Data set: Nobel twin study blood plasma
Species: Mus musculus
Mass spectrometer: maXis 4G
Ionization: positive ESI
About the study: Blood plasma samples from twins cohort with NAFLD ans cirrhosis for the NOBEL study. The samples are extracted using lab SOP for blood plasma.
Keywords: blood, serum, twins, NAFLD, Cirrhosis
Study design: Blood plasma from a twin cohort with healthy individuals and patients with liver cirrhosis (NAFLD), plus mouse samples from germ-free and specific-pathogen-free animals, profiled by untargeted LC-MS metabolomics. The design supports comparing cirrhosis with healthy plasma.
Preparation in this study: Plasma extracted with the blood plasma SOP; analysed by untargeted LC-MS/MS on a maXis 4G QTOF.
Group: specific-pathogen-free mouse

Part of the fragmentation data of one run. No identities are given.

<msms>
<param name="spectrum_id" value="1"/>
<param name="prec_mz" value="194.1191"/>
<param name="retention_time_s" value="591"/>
<msms>
<peak m_z="83.0249" height="14"/>
<peak m_z="97.1022" height="18"/>
<peak m_z="107.9597" height="26"/>
<peak m_z="111.0827" height="8"/>
<peak m_z="116.9013" height="7"/>
<peak m_z="135.0434" height="10"/>
<peak m_z="138.0684" height="9"/>
<peak m_z="179.9876" height="8"/>
<peak m_z="194.1171" height="100"/>
</msms>
</msms>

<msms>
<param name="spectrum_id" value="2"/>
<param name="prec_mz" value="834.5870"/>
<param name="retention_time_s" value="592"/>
<msms>
<peak m_z="125.0001" height="7"/>
<peak m_z="184.0733" height="100"/>
<peak m_z="185.0780" height="11"/>
<peak m_z="575.5043" height="16"/>
<peak m_z="576.5106" height="7"/>
<peak m_z="816.5775" height="12"/>
<peak m_z="830.5543" height="5"/>
<peak m_z="831.5140" height="4"/>
<peak m_z="832.5670" height="7"/>
<peak m_z="834.5861" height="48"/>
</msms>
</msms>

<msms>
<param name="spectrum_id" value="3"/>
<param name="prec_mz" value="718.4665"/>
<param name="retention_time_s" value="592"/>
<msms>
<peak m_z="117.0961" height="3"/>
<peak m_z="125.0016" height="6"/>
<peak m_z="184.0748" height="100"/>
<peak m_z="185.0797" height="6"/>
<peak m_z="187.1243" height="3"/>
<peak m_z="718.4602" height="32"/>
</msms>
</msms>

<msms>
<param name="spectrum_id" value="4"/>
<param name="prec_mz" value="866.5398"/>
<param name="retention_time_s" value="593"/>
<msms>
<peak m_z="86.0949" height="14"/>
<peak m_z="146.9822" height="22"/>
<peak m_z="184.0729" height="100"/>
<peak m_z="575.2389" height="12"/>
<peak m_z="605.5546" height="31"/>
<peak m_z="625.4999" height="15"/>
<peak m_z="808.5813" height="13"/>
<peak m_z="809.5846" height="22"/>
<peak m_z="863.5264" height="14"/>
<peak m_z="866.5389" height="14"/>
</msms>
</msms>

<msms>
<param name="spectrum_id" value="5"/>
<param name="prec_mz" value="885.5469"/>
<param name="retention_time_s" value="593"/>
<msms>
<peak m_z="83.0899" height="15"/>
<peak m_z="131.0853" height="17"/>
<peak m_z="184.0741" height="100"/>
<peak m_z="185.0754" height="16"/>
<peak m_z="283.0160" height="18"/>
<peak m_z="339.2914" height="32"/>
<peak m_z="625.5200" height="47"/>
<peak m_z="626.5211" height="30"/>
<peak m_z="627.5311" height="33"/>
<peak m_z="629.5455" height="29"/>
</msms>
</msms>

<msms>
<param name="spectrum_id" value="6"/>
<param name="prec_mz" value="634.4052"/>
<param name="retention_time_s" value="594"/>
<msms>
<peak m_z="101.0617" height="6"/>
<peak m_z="125.0008" height="8"/>
<peak m_z="167.0407" height="6"/>
<peak m_z="184.0741" height="100"/>
<peak m_z="185.0770" height="6"/>
<peak m_z="193.0818" height="8"/>
<peak m_z="198.1389" height="7"/>
<peak m_z="235.0993" height="6"/>
<peak m_z="280.3352" height="6"/>
<peak m_z="634.4066" height="43"/>
</msms>
</msms>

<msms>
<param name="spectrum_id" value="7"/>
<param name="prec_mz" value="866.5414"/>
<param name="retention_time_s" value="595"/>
<msms>
<peak m_z="146.9818" height="25"/>
<peak m_z="181.0238" height="8"/>
<peak m_z="184.0728" height="100"/>
<peak m_z="185.0763" height="7"/>
<peak m_z="625.5238" height="12"/>
<peak m_z="808.5763" height="10"/>
<peak m_z="809.5864" height="10"/>
<peak m_z="809.6328" height="6"/>
<peak m_z="864.5639" height="6"/>
<peak m_z="866.5287" height="9"/>
</msms>
</msms>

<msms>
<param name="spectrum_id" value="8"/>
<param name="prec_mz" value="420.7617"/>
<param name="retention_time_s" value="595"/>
<msms>
<peak m_z="95.0512" height="35"/>
<peak m_z="156.9810" height="41"/>
<peak m_z="239.0708" height="41"/>
<peak m_z="254.0733" height="36"/>
<peak m_z="314.9773" height="47"/>
<peak m_z="333.1600" height="100"/>
<peak m_z="335.1661" height="97"/>
<peak m_z="337.1682" height="90"/>
<peak m_z="337.2047" height="38"/>
<peak m_z="355.1990" height="49"/>
</msms>
</msms>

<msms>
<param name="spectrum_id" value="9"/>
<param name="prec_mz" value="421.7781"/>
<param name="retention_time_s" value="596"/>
<msms>
<peak m_z="86.0976" height="61"/>
<peak m_z="141.0042" height="24"/>
<peak m_z="164.0621" height="21"/>
<peak m_z="223.0892" height="28"/>
<peak m_z="265.0841" height="21"/>
<peak m_z="331.1341" height="32"/>
<peak m_z="335.1693" height="100"/>
<peak m_z="337.1678" height="51"/>
<peak m_z="339.1609" height="26"/>
<peak m_z="419.1143" height="24"/>
</msms>
</msms>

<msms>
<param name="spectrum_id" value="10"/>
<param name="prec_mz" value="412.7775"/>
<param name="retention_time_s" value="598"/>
<msms>
<peak m_z="124.9996" height="9"/>
<peak m_z="163.0141" height="12"/>
<peak m_z="181.0334" height="9"/>
<peak m_z="184.0769" height="15"/>
<peak m_z="319.1907" height="26"/>
<peak m_z="337.2047" height="100"/>
<peak m_z="338.2119" height="16"/>
<peak m_z="341.2405" height="10"/>
<peak m_z="355.2196" height="13"/>
<peak m_z="412.7819" height="11"/>
</msms>
</msms>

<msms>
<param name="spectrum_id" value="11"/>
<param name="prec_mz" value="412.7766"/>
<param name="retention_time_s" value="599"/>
<msms>
<peak m_z="119.0845" height="9"/>
<peak m_z="125.0017" height="12"/>
<peak m_z="163.0170" height="9"/>
<peak m_z="319.1958" height="42"/>
<peak m_z="337.2047" height="100"/>
<peak m_z="338.2122" height="15"/>
<peak m_z="339.2143" height="10"/>
<peak m_z="355.2187" height="23"/>
<peak m_z="359.2466" height="15"/>
<peak m_z="365.2396" height="11"/>
</msms>
</msms>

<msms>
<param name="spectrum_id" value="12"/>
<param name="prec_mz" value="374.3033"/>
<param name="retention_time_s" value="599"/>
<msms>
<peak m_z="97.0655" height="15"/>
<peak m_z="129.0525" height="26"/>
<peak m_z="186.9733" height="9"/>
<peak m_z="194.0025" height="12"/>
<peak m_z="211.1368" height="11"/>
<peak m_z="284.1785" height="13"/>
<peak m_z="334.7704" height="11"/>
<peak m_z="350.7726" height="11"/>
<peak m_z="372.2928" height="11"/>
<peak m_z="374.3013" height="100"/>
</msms>
</msms>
